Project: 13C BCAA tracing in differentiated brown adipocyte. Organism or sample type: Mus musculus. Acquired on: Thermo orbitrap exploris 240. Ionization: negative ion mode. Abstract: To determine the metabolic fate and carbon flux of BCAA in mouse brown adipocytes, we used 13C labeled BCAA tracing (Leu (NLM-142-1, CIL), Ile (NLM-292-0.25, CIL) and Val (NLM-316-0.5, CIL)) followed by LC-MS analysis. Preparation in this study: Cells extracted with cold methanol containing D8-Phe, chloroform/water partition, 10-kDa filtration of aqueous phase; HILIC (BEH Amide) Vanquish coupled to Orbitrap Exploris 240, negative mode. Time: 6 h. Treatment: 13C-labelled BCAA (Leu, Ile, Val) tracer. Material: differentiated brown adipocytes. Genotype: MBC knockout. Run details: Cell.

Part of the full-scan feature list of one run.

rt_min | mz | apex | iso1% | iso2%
6.91 | 139.038 | 1.1e5 | 17 | -
6.91 | 205.009 | 9.7e4 | - | -
6.91 | 317.025 | 7.6e4 | - | -
6.91 | 245.002 | 6.4e4 | - | -
6.91 | 142.012 | 6.2e4 | - | -
6.92 | 146.994 | 9.5e4 | - | -
6.92 | 214.049 | 9.3e4 | - | -
6.94 | 243.062 | 7.6e4 | - | -
6.95 | 155.002 | 6.7e5 | - | -
6.95 | 120.029 | 1.3e5 | 10 | -
6.98 | 131.035 | 2.1e5 | - | -
6.99 | 145.062 | 6.0e5 | - | -
6.99 | 324.051 | 1.4e5 | - | -
7.01 | 193.035 | 6.4e5 | 6 | -
7.01 | 242.080 | 4.9e5 | - | -
7.01 | 253.010 | 3.2e5 | - | -
7.01 | 330.077 | 2.5e5 | - | -
7.01 | 398.119 | 2.4e5 | - | -
7.01 | 188.056 | 2.0e5 | - | -
7.01 | 480.123 | 1.2e5 | - | -
7.01 | 171.006 | 1.1e5 | - | -
7.01 | 400.099 | 1.0e5 | - | -
7.01 | 420.101 | 9.3e4 | - | -
7.01 | 338.099 | 8.0e4 | - | -
7.01 | 319.091 | 8.0e4 | - | -
7.01 | 302.101 | 7.4e4 | - | -
7.01 | 504.084 | 7.1e4 | - | -
7.01 | 317.002 | 7.0e4 | - | -
7.02 | 172.958 | 8.1e5 | - | -
7.02 | 173.957 | 1.0e5 | 16 | -
7.02 | 336.051 | 8.6e4 | - | -
7.03 | 235.954 | 3.6e5 | - | -
7.03 | 313.931 | 1.4e5 | - | -
7.03 | 143.991 | 1.2e5 | - | -
7.03 | 154.947 | 1.1e5 | - | -
7.03 | 272.883 | 9.4e4 | - | -
7.03 | 208.935 | 6.4e4 | - | -
7.06 | 154.062 | 8.9e5 | - | -
7.06 | 318.077 | 8.5e5 | - | -
7.06 | 349.075 | 1.3e5 | - | -
7.06 | 506.136 | 1.3e5 | - | -
7.06 | 251.015 | 8.9e4 | - | -
7.07 | 340.058 | 3.5e5 | - | -
7.07 | 135.981 | 2.3e5 | - | -
7.07 | 202.072 | 2.2e5 | - | -
7.07 | 150.040 | 1.6e5 | - | -
7.07 | 410.987 | 1.6e5 | - | -
7.07 | 165.040 | 1.5e5 | - | -
7.07 | 253.056 | 1.2e5 | - | -
7.07 | 260.980 | 1.1e5 | - | -
7.07 | 406.128 | 8.8e4 | - | -
7.07 | 103.040 | 8.2e4 | - | -
7.07 | 641.091 | 7.5e4 | - | -
7.07 | 116.035 | 6.6e4 | - | -
7.09 | 195.051 | 9.0e5 | 8 | -
7.09 | 547.169 | 8.6e5 | - | -
7.09 | 366.108 | 8.6e5 | - | -
7.09 | 222.062 | 7.8e5 | - | -
7.09 | 217.003 | 6.7e5 | 6 | -
7.09 | 87.009 | 6.1e5 | - | -
7.09 | 305.023 | 5.4e5 | - | -
7.09 | 246.981 | 3.6e5 | - | -
7.09 | 200.033 | 3.5e5 | - | -
7.09 | 261.059 | 3.5e5 | - | -
7.09 | 341.108 | 3.1e5 | - | -
7.09 | 263.013 | 3.0e5 | - | -
7.09 | 345.015 | 2.9e5 | - | -
7.09 | 463.093 | 2.8e5 | - | -
7.09 | 236.077 | 2.5e5 | - | -
7.09 | 546.172 | 2.4e5 | - | -
7.09 | 203.074 | 2.3e5 | - | -
7.09 | 299.006 | 2.3e5 | - | -
7.09 | 343.062 | 2.3e5 | - | -
7.09 | 321.080 | 2.2e5 | - | -
7.09 | 334.126 | 2.2e5 | - | -
7.09 | 159.030 | 2.2e5 | - | -
7.09 | 325.077 | 2.1e5 | - | -
7.09 | 203.086 | 2.0e5 | - | -
7.09 | 99.009 | 2.0e5 | - | -
7.09 | 131.046 | 2.0e5 | - | -
7.09 | 387.026 | 1.9e5 | - | -
7.09 | 328.984 | 1.8e5 | - | -
7.09 | 162.982 | 1.7e5 | - | -
7.09 | 381.009 | 1.6e5 | - | -
7.09 | 416.022 | 1.6e5 | - | -
7.09 | 146.065 | 1.4e5 | - | -
7.09 | 401.130 | 1.4e5 | - | -
7.09 | 204.971 | 1.1e5 | - | -
7.09 | 125.024 | 1.1e5 | - | -
7.09 | 311.110 | 1.1e5 | - | -
7.09 | 303.997 | 1.0e5 | - | -
7.09 | 113.024 | 1.0e5 | - | -
7.09 | 166.984 | 1.0e5 | - | -
7.09 | 85.029 | 9.8e4 | - | -
7.09 | 164.039 | 9.8e4 | - | -
7.09 | 403.000 | 9.3e4 | - | -
7.09 | 258.982 | 9.3e4 | - | -
7.09 | 403.083 | 8.1e4 | - | -
7.09 | 175.025 | 8.1e4 | - | -
7.09 | 184.938 | 7.8e4 | - | -
7.09 | 299.987 | 7.4e4 | - | -
7.09 | 368.976 | 7.3e4 | - | -
7.09 | 473.239 | 7.2e4 | - | -
7.09 | 220.945 | 7.0e4 | - | -
7.09 | 205.053 | 6.5e4 | - | -
7.09 | 126.056 | 6.4e4 | - | -
7.09 | 150.042 | 6.4e4 | - | -
7.09 | 391.021 | 6.4e4 | - | -
7.10 | 283.030 | 8.0e5 | - | -
7.10 | 191.020 | 3.2e5 | - | -
7.10 | 282.033 | 2.4e5 | - | -
7.10 | 177.040 | 2.2e5 | - | -
7.10 | 163.025 | 2.0e5 | - | -
7.10 | 293.176 | 1.9e5 | 22 | -
7.10 | 115.004 | 1.8e5 | - | -
7.10 | 114.020 | 1.6e5 | - | -
7.10 | 158.009 | 1.6e5 | - | -
7.10 | 155.066 | 1.5e5 | - | -
7.10 | 365.089 | 1.5e5 | - | -
7.10 | 130.051 | 1.4e5 | - | -
7.10 | 404.104 | 1.3e5 | - | -
7.10 | 184.028 | 1.1e5 | - | -
7.10 | 199.001 | 1.0e5 | - | -
7.10 | 203.968 | 1.0e5 | - | -
7.10 | 331.045 | 1.0e5 | - | -
7.10 | 221.012 | 9.7e4 | - | -
7.10 | 78.959 | 8.4e4 | - | -
7.10 | 200.057 | 6.9e4 | - | -
7.10 | 237.062 | 6.5e4 | - | -
7.10 | 240.036 | 6.5e4 | - | -
7.10 | 305.959 | 6.2e4 | - | -
7.12 | 231.062 | 4.1e5 | - | -
7.12 | 269.088 | 2.1e5 | - | -
7.12 | 380.059 | 7.2e4 | - | -
7.12 | 373.043 | 6.7e4 | - | -
7.12 | 96.970 | 6.3e4 | - | -
7.13 | 250.031 | 3.8e5 | - | -
7.13 | 278.981 | 3.8e5 | - | -
7.13 | 416.141 | 2.7e5 | - | -
7.13 | 326.110 | 2.4e5 | - | -
7.13 | 361.007 | 1.8e5 | - | -
7.13 | 488.162 | 1.3e5 | - | -
7.13 | 335.079 | 1.1e5 | - | -
7.13 | 195.906 | 8.4e4 | - | -
7.13 | 156.030 | 7.4e4 | - | -
7.13 | 236.953 | 7.1e4 | - | -
7.15 | 261.073 | 8.1e5 | - | -
7.15 | 133.014 | 7.7e5 | - | -
7.15 | 562.092 | 6.5e5 | 28 | 20
7.15 | 168.028 | 5.8e5 | 16 | 19
7.15 | 181.986 | 5.2e5 | - | -
7.15 | 136.965 | 4.4e5 | - | -
7.15 | 228.049 | 4.0e5 | 19 | 21
7.15 | 339.069 | 3.9e5 | - | -
7.15 | 245.971 | 3.5e5 | - | -
7.15 | 103.059 | 2.9e5 | - | -
7.15 | 359.044 | 2.9e5 | - | -
7.15 | 163.003 | 2.9e5 | - | -
7.15 | 231.023 | 2.3e5 | - | -
7.15 | 150.059 | 2.1e5 | - | -
7.15 | 293.099 | 2.1e5 | - | -
7.15 | 183.971 | 1.8e5 | - | -
7.15 | 336.051 | 1.8e5 | - | -
7.15 | 331.055 | 1.7e5 | - | -
7.15 | 331.072 | 1.4e5 | - | -
7.15 | 78.959 | 1.4e5 | - | -
7.15 | 145.014 | 7.9e4 | - | -
7.15 | 521.132 | 7.7e4 | - | -
7.16 | 497.094 | 5.7e5 | 26 | 29
7.16 | 367.056 | 5.0e5 | 16 | -
7.16 | 194.906 | 5.0e5 | - | -
7.16 | 98.025 | 1.3e5 | - | -
7.16 | 513.068 | 1.0e5 | - | -
7.16 | 442.033 | 9.9e4 | - | -
7.16 | 286.050 | 8.1e4 | - | -
7.16 | 330.040 | 7.8e4 | - | -
7.16 | 243.062 | 7.5e4 | - | -
7.16 | 320.056 | 6.9e4 | - | -
7.17 | 475.112 | 4.8e5 | 30 | -
7.17 | 207.051 | 3.4e5 | - | -
7.17 | 305.045 | 3.1e5 | 12 | -
7.17 | 307.075 | 2.0e5 | - | -
7.17 | 321.088 | 1.9e5 | 13 | -
7.17 | 123.902 | 1.9e5 | - | -
7.17 | 477.118 | 1.6e5 | - | -
7.17 | 519.076 | 1.5e5 | - | -
7.17 | 406.001 | 1.3e5 | - | -
7.17 | 309.040 | 1.3e5 | - | -
7.17 | 272.089 | 1.1e5 | - | -
7.17 | 310.079 | 8.8e4 | - | -
7.17 | 229.012 | 8.8e4 | - | -
7.17 | 258.073 | 7.1e4 | - | -
7.17 | 116.935 | 6.7e4 | - | -
7.19 | 613.161 | 9.0e5 | 26 | 19
7.19 | 635.143 | 8.3e5 | 25 | 17
7.19 | 657.125 | 4.3e5 | 21 | -
7.19 | 121.089 | 3.2e5 | - | -
7.19 | 679.106 | 1.8e5 | - | -
7.19 | 160.025 | 1.7e5 | - | -
7.19 | 664.118 | 1.5e5 | - | -
7.19 | 344.032 | 1.4e5 | - | -
7.19 | 114.936 | 1.1e5 | - | -
7.19 | 391.054 | 8.4e4 | - | -
7.19 | 125.900 | 6.8e4 | - | -
7.20 | 350.040 | 2.6e5 | - | -
7.20 | 410.061 | 1.9e5 | - | -
7.20 | 438.082 | 1.8e5 | 28 | 11
7.20 | 233.047 | 1.5e5 | - | -
7.20 | 432.043 | 1.1e5 | - | -
7.22 | 217.992 | 2.5e5 | - | -
7.22 | 462.080 | 1.8e5 | - | -
7.22 | 236.999 | 1.7e5 | - | -
7.22 | 484.062 | 1.5e5 | - | -
7.22 | 241.012 | 1.3e5 | - | -
7.22 | 215.017 | 9.5e4 | - | -
7.22 | 505.060 | 9.0e4 | - | -
7.23 | 112.986 | 8.1e5 | - | -
7.23 | 289.018 | 5.4e5 | 16 | -
7.23 | 119.035 | 5.0e5 | - | -
7.23 | 71.014 | 3.4e5 | - | -
7.23 | 483.078 | 2.3e5 | 21 | -
7.23 | 461.096 | 2.3e5 | 28 | 18
7.23 | 72.993 | 2.0e5 | - | -
7.23 | 331.948 | 2.0e5 | - | -
7.23 | 278.032 | 1.5e5 | - | -
7.23 | 570.076 | 1.3e5 | - | -
7.23 | 392.942 | 1.1e5 | - | -
7.23 | 301.065 | 1.1e5 | - | -
7.23 | 315.964 | 1.0e5 | 25 | -
7.23 | 267.036 | 8.8e4 | - | -
7.23 | 312.002 | 7.6e4 | - | -
7.23 | 190.949 | 7.0e4 | - | -
7.23 | 203.087 | 6.3e4 | - | -
7.23 | 321.064 | 6.1e4 | - | -
7.24 | 442.069 | 4.1e5 | 24 | 12
7.24 | 235.992 | 3.6e5 | - | -
7.24 | 313.969 | 3.4e5 | - | -
7.24 | 443.053 | 2.5e5 | - | -
7.24 | 310.016 | 2.1e5 | 20 | -
7.24 | 386.969 | 1.8e5 | - | -
7.24 | 232.940 | 1.7e5 | - | -
7.24 | 279.035 | 1.5e5 | - | -
7.24 | 303.024 | 1.3e5 | - | -
7.24 | 331.998 | 1.2e5 | - | -
7.24 | 465.035 | 9.3e4 | 29 | -
7.24 | 458.043 | 8.3e4 | - | -
7.24 | 229.998 | 8.3e4 | - | -
7.24 | 444.037 | 7.7e4 | - | -
7.24 | 231.956 | 6.5e4 | - | -
7.24 | 335.067 | 6.1e4 | - | -
7.26 | 309.032 | 4.2e5 | 22 | 9
7.26 | 214.033 | 3.6e5 | 10 | -
7.26 | 331.014 | 2.7e5 | 13 | -
7.26 | 464.051 | 1.7e5 | 25 | -
7.26 | 619.070 | 1.3e5 | 27 | -
7.26 | 135.040 | 1.0e5 | - | -
7.26 | 327.002 | 9.1e4 | - | -
7.26 | 486.033 | 9.1e4 | - | -
7.26 | 325.006 | 7.6e4 | - | -
7.26 | 290.060 | 6.1e4 | - | -
7.27 | 155.002 | 9.0e5 | - | -
7.27 | 154.012 | 2.6e5 | - | -
7.27 | 316.061 | 7.9e4 | - | -
7.29 | 236.015 | 6.0e5 | 12 | -
7.29 | 217.008 | 4.1e5 | 7 | -
7.29 | 203.031 | 1.2e5 | - | -
7.29 | 251.989 | 1.1e5 | - | -
7.29 | 247.971 | 8.2e4 | - | -
7.30 | 119.035 | 4.7e5 | 7 | 4
7.30 | 101.024 | 4.5e5 | - | -
7.30 | 318.018 | 2.4e5 | - | -
7.30 | 254.991 | 8.3e4 | - | -
7.30 | 413.016 | 7.1e4 | - | -
7.31 | 273.038 | 4.7e5 | - | -
7.31 | 133.018 | 2.9e5 | - | -
7.31 | 133.018 | 1.2e5 | - | -
7.31 | 825.144 | 7.4e4 | - | -
7.33 | 412.068 | 2.9e5 | - | -
7.33 | 486.043 | 1.6e5 | - | -
7.33 | 179.038 | 1.2e5 | - | -
7.33 | 400.021 | 6.8e4 | - | -
7.33 | 412.570 | 6.7e4 | - | -
7.37 | 386.033 | 2.1e5 | - | -
7.37 | 408.015 | 6.4e4 | - | -
7.38 | 272.054 | 2.2e5 | - | -
7.38 | 198.017 | 1.4e5 | - | -
7.38 | 226.996 | 1.3e5 | - | -
7.38 | 294.036 | 6.1e4 | - | -
7.40 | 542.081 | 2.3e5 | 15 | -
7.40 | 263.013 | 1.0e5 | - | -
7.40 | 564.063 | 8.7e4 | - | -
7.40 | 328.985 | 6.1e4 | - | -
7.42 | 534.097 | 1.9e5 | - | -
7.44 | 258.047 | 9.7e4 | - | -
7.45 | 175.036 | 6.3e5 | - | -
7.45 | 308.056 | 2.7e5 | - | -
7.45 | 258.039 | 1.3e5 | - | -
7.45 | 330.038 | 6.2e4 | - | -
7.47 | 234.872 | 1.2e5 | - | -
7.47 | 272.089 | 9.2e4 | - | -
7.47 | 242.873 | 7.2e4 | - | -
7.47 | 236.871 | 7.2e4 | - | -
7.48 | 343.069 | 8.0e5 | 11 | 8
7.48 | 374.066 | 2.1e5 | - | -
7.48 | 425.072 | 1.7e5 | - | -
7.48 | 365.051 | 1.4e5 | - | -
7.48 | 239.872 | 7.9e4 | - | -
7.48 | 476.107 | 7.0e4 | - | -
7.48 | 356.881 | 6.5e4 | - | -
7.49 | 353.077 | 5.8e5 | 13 | 10
7.49 | 240.871 | 2.0e5 | - | -
7.49 | 375.059 | 1.4e5 | - | -
7.51 | 304.115 | 1.6e5 | 23 | 21
7.51 | 403.555 | 9.4e4 | - | -
7.51 | 399.046 | 7.9e4 | - | -
7.52 | 110.985 | 4.3e5 | - | -
7.52 | 78.959 | 1.9e5 | - | -
7.52 | 238.870 | 1.4e5 | - | -
7.52 | 192.988 | 1.2e5 | - | -
7.52 | 435.085 | 8.1e4 | - | -
7.54 | 155.002 | 8.3e5 | - | -
7.54 | 195.906 | 2.0e5 | 9 | -
7.54 | 482.145 | 1.9e5 | 16 | -
7.54 | 274.992 | 6.9e4 | - | -
7.54 | 504.126 | 6.3e4 | - | -
7.55 | 235.954 | 8.3e5 | - | -
7.55 | 313.931 | 3.2e5 | 19 | 12
7.55 | 278.001 | 2.2e5 | - | -
7.55 | 440.132 | 1.8e5 | - | -
7.55 | 236.953 | 1.5e5 | - | -
7.55 | 237.871 | 1.2e5 | - | -
7.55 | 173.957 | 8.4e4 | 19 | -
7.55 | 219.563 | 7.6e4 | - | -
7.55 | 143.991 | 7.0e4 | - | -
7.56 | 172.958 | 8.0e5 | - | -
7.56 | 146.966 | 2.3e5 | - | -
7.56 | 223.020 | 2.2e5 | - | -
7.56 | 225.099 | 1.3e5 | - | -
7.56 | 232.979 | 1.3e5 | - | -
7.56 | 246.981 | 1.3e5 | - | -
7.56 | 208.935 | 1.3e5 | - | -
7.56 | 136.024 | 1.1e5 | - | -
7.56 | 196.994 | 1.0e5 | - | -
7.56 | 232.925 | 7.5e4 | - | -
7.56 | 111.009 | 7.1e4 | - | -
7.56 | 516.054 | 6.5e4 | - | -
7.58 | 174.012 | 5.7e5 | - | -
7.58 | 305.023 | 1.1e5 | - | -
7.58 | 299.006 | 1.0e5 | - | -
7.58 | 181.009 | 9.0e4 | - | -
7.59 | 154.062 | 2.2e5 | 7 | -
7.59 | 188.020 | 9.2e4 | - | -
7.60 | 96.960 | 4.1e5 | 8 | 83
7.60 | 85.029 | 3.3e5 | - | -
7.60 | 111.009 | 3.2e5 | - | -
7.60 | 73.029 | 2.6e5 | - | -
7.60 | 272.883 | 2.4e5 | - | -
7.60 | 537.097 | 1.7e5 | - | -
7.60 | 428.059 | 1.6e5 | - | -
7.62 | 112.986 | 7.0e5 | - | -
7.62 | 270.925 | 6.9e5 | - | -
7.62 | 563.124 | 5.1e5 | 25 | -
7.62 | 130.023 | 3.6e5 | - | -
7.62 | 312.856 | 3.4e5 | - | -
7.62 | 314.965 | 2.9e5 | - | -
7.62 | 200.945 | 2.7e5 | - | -
7.62 | 310.855 | 2.4e5 | - | -
7.62 | 309.856 | 2.2e5 | - | -
7.62 | 238.892 | 2.1e5 | - | -
7.62 | 306.857 | 2.0e5 | - | -
7.62 | 314.858 | 1.7e5 | - | -
7.62 | 466.005 | 1.5e5 | - | -
7.62 | 311.856 | 1.2e5 | - | -
7.62 | 356.881 | 1.0e5 | - | -
7.62 | 260.873 | 1.0e5 | - | -
7.62 | 282.948 | 8.3e4 | - | -
7.62 | 218.944 | 8.1e4 | - | -
7.62 | 112.012 | 7.3e4 | - | -
7.62 | 86.033 | 6.3e4 | - | -
7.62 | 210.911 | 6.2e4 | - | -
7.63 | 444.023 | 4.8e5 | - | -
7.63 | 161.046 | 2.7e5 | - | -
7.63 | 429.058 | 1.7e5 | - | -
7.63 | 661.091 | 1.3e5 | - | -
7.63 | 118.942 | 6.1e4 | - | -
7.65 | 704.042 | 8.7e5 | - | -
7.65 | 314.877 | 7.7e5 | - | -
7.65 | 254.894 | 5.4e5 | - | -
7.65 | 336.859 | 5.1e5 | - | -
7.65 | 302.534 | 3.7e5 | 24 | -
7.65 | 292.895 | 2.7e5 | - | -
7.65 | 434.826 | 2.3e5 | - | -
7.65 | 97.959 | 2.2e5 | - | -
7.65 | 218.905 | 2.1e5 | - | -
7.65 | 823.992 | 1.8e5 | - | -
7.65 | 232.883 | 1.6e5 | - | -
7.65 | 456.808 | 1.6e5 | - | -
7.65 | 175.937 | 1.4e5 | - | -
7.65 | 234.932 | 1.2e5 | - | -
7.65 | 176.933 | 1.2e5 | - | -
